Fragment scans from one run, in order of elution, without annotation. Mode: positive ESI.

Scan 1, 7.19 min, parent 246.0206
strong (>30%): 128.872 172.860
medium (5-30%): 51.938 55.054 55.934 84.958 86.935 95.085 107.083 132.089 139.861 144.948 145.100 150.099 155.872 156.869 161.005 168.109 171.865 173.218 202.096 228.830

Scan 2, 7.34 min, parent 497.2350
strong (>30%): 117.069 144.924 164.918 257.186 285.187 303.195 320.986 398.747 435.811 476.735
medium (5-30%): 99.080 196.051 228.151 230.198 382.927 404.939 451.796 457.093 462.227 473.156 479.963 488.310

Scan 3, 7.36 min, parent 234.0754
strong (>30%): 69.933 127.862 169.003 169.868
medium (5-30%): 67.935 71.084 82.027 108.042 116.890 118.074 124.039 128.864 144.865 160.077 160.904 162.909 186.902 188.104 190.844 190.923 215.944
weak (<5%): 86.098

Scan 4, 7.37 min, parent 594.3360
strong (>30%): 594.338
medium (5-30%): 69.070 110.071 201.108 344.170 427.980 468.250 470.256
weak (<5%): 138.051 138.076 281.037 325.151 343.158 345.178 401.883 469.268 470.755 471.259 503.065 544.753 553.977 577.241

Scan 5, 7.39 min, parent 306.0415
strong (>30%): 64.016 139.030 153.934 159.114 165.868 192.020 197.866 216.799 217.806 220.005 221.019 229.877 242.865 255.870 260.089 273.757
medium (5-30%): 137.059 153.958 160.037 162.905 197.897 260.829

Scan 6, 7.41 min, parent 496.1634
strong (>30%): 120.084 159.028 320.134 344.127 496.163
medium (5-30%): 64.977 182.082 203.105 204.885 235.035 256.838 257.073 266.039 283.112 321.132 321.160 331.090 348.909 352.797 402.964 413.803 413.834

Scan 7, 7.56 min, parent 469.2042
strong (>30%): 86.032 99.119 104.107 142.936 167.060 167.983 269.224 293.169 299.132 329.014 337.976 368.023 378.837 379.806 407.037 451.014
medium (5-30%): 184.076 294.176 311.146 416.209 449.821 451.223

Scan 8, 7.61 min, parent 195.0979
strong (>30%): 68.036 69.069 114.067 136.048 137.096 138.066 159.080
medium (5-30%): 54.985 57.935 73.038 83.047 95.084 105.066 110.068 111.040 121.101 135.040 137.058 145.028 154.899 164.979 166.897

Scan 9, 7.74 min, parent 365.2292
strong (>30%): 98.975 99.042 119.009 133.105 142.947 157.104 161.096 161.957 171.023 171.105 177.126 184.115 189.088 205.083 221.040 249.147 267.169 269.191 285.084 315.800 319.095 365.228

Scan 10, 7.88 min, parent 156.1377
strong (>30%): 51.941 52.948 86.950 96.937 116.054 129.068
medium (5-30%): 56.942 57.934 58.062 67.934 70.066 84.087 94.941 97.937 97.966 110.961 115.953
weak (<5%): 96.979 116.103

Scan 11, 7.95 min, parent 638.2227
strong (>30%): 74.097 110.067 189.082 462.279 463.075 483.701 496.753 509.183 514.216 532.234 533.179 575.103 580.544 597.200 638.232
medium (5-30%): 288.921 381.019 398.196 454.021 492.224 521.173 593.046

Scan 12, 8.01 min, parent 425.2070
strong (>30%): 71.048 151.071 153.054 155.081 165.082 167.011 185.153 245.125 250.013 266.083 290.970 294.917 335.019 351.159 425.211
medium (5-30%): 99.040 156.981 308.952 363.249 365.835 380.012 388.210

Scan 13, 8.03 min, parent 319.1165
strong (>30%): 81.033 105.043 255.866 283.139 319.114
medium (5-30%): 68.994 73.085 125.997 160.003 164.868 172.861 191.139 201.858 202.060 218.811 228.795 228.875 235.063 235.972 260.167 281.078 302.135

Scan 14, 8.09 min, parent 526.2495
strong (>30%): 64.978 80.947 85.027 151.075 156.098 177.087 205.084 267.211 315.195 317.050 393.127 394.229 400.089 469.114
medium (5-30%): 137.058 141.009 157.047 161.130 201.144 303.138 410.932 508.249

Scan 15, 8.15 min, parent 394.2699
strong (>30%): 69.070 97.063 123.114 163.114 181.100 195.188 209.115 210.121 219.175 229.085 245.875 251.103 268.012 283.166 308.036 350.094 350.260
medium (5-30%): 139.073 151.105 201.120 257.849 332.909

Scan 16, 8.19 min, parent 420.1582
strong (>30%): 74.098 113.059 115.960 167.105 201.065 210.122 224.130 231.931 235.117 273.806 281.245 295.129 300.135 317.800 325.899 330.736 357.713 370.908 374.167 375.037 385.149 388.121

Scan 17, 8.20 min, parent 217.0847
strong (>30%): 55.933 67.934 84.937 87.954 91.053 95.082 105.999 107.084 128.063 133.065 142.916 144.053 161.060 167.856 171.081 172.084 175.110 217.081
medium (5-30%): 98.919 115.074 128.874 199.106

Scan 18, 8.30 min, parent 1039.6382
strong (>30%): 1039.638
medium (5-30%): 397.210 399.264 468.240 569.274 625.417 682.384 795.448 855.512 890.539 908.540 990.071 1021.633 1021.914
weak (<5%): 323.129 569.547 779.896 860.431 862.540 910.430 946.186 999.131

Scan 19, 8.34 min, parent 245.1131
strong (>30%): 41.040 124.878 155.899 170.866 181.104 199.121 203.105
medium (5-30%): 55.016 78.982 113.967 129.057 139.865 153.070 156.093 163.087 168.867 184.099 184.864 185.106 186.994 200.868 216.828

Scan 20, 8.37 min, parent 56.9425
strong (>30%): 56.942
medium (5-30%): 43.018

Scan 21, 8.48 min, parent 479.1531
strong (>30%): 407.121 479.150
medium (5-30%): 56.965 101.061 167.013 177.942 202.055 224.044 236.153 285.109 285.145 303.115 303.155 303.193 321.250 381.011 389.243 399.140 404.747 404.956 433.824 461.136

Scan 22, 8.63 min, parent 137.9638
strong (>30%): 52.947 55.934 62.981 65.038 77.038 81.937 93.051
medium (5-30%): 51.940 78.041 94.063 95.085 96.090
weak (<5%): 52.971 81.964

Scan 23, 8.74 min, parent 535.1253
strong (>30%): 123.080 188.070 201.122 239.074 281.048 281.163 287.067 307.013 314.795 341.169 359.180 360.210 428.247 449.154 466.987 485.734 516.936
medium (5-30%): 96.920 287.192 295.022 298.228 429.134

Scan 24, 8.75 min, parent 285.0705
strong (>30%): 162.877 183.078 184.087 185.095 186.984 214.998 216.002 216.997 244.034 245.027
medium (5-30%): 55.054 91.056 157.062 160.082 185.991 186.096 239.159 241.088 242.021 243.032 249.059 273.029

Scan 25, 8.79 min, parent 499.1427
strong (>30%): 269.047 499.143
medium (5-30%): 86.094 115.957 123.039 167.084 179.066 187.052 223.038 225.056 233.145 238.938 251.123 269.102 275.057 289.176 291.986 353.012 391.157 395.964 449.832 455.155

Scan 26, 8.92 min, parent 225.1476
strong (>30%): 55.051 69.063 81.065 82.952 91.049 103.045 127.046 136.079 165.082 182.074 211.001
medium (5-30%): 43.050 68.976 81.091 97.056 103.073 107.080 109.056 123.106 183.056 197.101 210.070

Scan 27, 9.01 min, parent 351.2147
strong (>30%): 272.976 351.215
medium (5-30%): 90.977 109.100 116.068 125.058 135.080 137.096 141.012 151.038 172.091 201.096 205.021 207.964 209.151 220.178 239.890 287.832 306.202 307.849 319.212 349.220

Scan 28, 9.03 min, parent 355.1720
strong (>30%): 64.977 95.084 97.066 107.085 119.085 147.078 151.111 159.117 180.957 199.020 211.011 231.113 245.147 246.860 251.083 273.218 274.146 275.205 278.800 283.848 337.155 337.199

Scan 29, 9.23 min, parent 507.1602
strong (>30%): 113.964 154.991 193.921 345.150
medium (5-30%): 89.055 133.084 209.115 219.211 231.098 234.940 237.139 285.145 331.187 344.963 345.415 346.158 348.162 377.851 407.122 425.111 425.654 475.128

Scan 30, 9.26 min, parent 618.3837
strong (>30%): 618.381
medium (5-30%): 95.047 267.155 285.244 300.821 344.175 442.354 443.243 443.356 551.118 569.236 573.162 585.364 600.219 601.385 602.190
weak (<5%): 195.004 311.127 325.157 349.378 424.351 530.910

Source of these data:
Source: Homo sapiens
Instrument: 6545 Q-TOF LC/MS
Dose: 5 uL injection
Method: reversed-phase LC
Dataset: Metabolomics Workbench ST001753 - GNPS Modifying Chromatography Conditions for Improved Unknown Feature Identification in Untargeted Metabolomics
